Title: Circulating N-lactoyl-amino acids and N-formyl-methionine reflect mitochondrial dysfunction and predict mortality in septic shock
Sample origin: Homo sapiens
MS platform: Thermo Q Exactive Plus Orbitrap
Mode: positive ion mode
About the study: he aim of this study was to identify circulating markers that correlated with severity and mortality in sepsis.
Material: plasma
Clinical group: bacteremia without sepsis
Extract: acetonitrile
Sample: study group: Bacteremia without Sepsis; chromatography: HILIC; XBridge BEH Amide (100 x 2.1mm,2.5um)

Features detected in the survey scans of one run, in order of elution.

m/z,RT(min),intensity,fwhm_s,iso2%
199.169,1.42,9.2e5,5,-
114.066,1.42,2.3e5,5,-
110.060,1.44,5.9e5,5,-
299.258,1.44,5.1e5,5,-
88.076,1.44,4.8e5,7,-
149.060,1.44,4.7e5,6,-
111.092,1.44,3.3e5,6,-
172.133,1.46,1.0e6,6,-
198.128,1.46,9.1e5,5,-
581.240,1.46,8.6e5,3,-
142.123,1.46,7.0e5,5,-
273.054,1.46,6.5e5,5,-
182.081,1.46,5.4e5,8,-
130.086,1.46,4.9e5,5,-
183.102,1.46,3.1e5,3,-
118.065,1.46,3.0e5,5,-
227.164,1.46,2.8e5,9,-
296.139,1.46,2.2e5,6,-
790.574,1.48,1.1e6,5,-
363.216,1.48,1.1e6,6,-
80.049,1.48,1.0e6,19,-
279.065,1.48,6.8e5,5,-
830.569,1.48,6.5e5,5,-
820.584,1.48,6.0e5,3,-
325.249,1.48,5.6e5,5,-
88.288,1.48,4.0e5,5,-
848.653,1.48,3.5e5,5,-
764.559,1.48,3.3e5,7,-
85.173,1.48,2.8e5,6,-
155.143,1.48,2.3e5,6,-
89.728,1.50,1.1e6,5,-
86.726,1.50,1.0e6,3,-
221.128,1.50,8.8e5,6,-
822.635,1.50,6.7e5,6,-
778.538,1.50,5.7e5,6,-
84.059,1.50,3.9e5,9,-
154.123,1.50,3.8e5,6,-
822.598,1.50,3.7e5,6,-
800.613,1.50,3.4e5,9,-
85.397,1.50,2.9e5,5,-
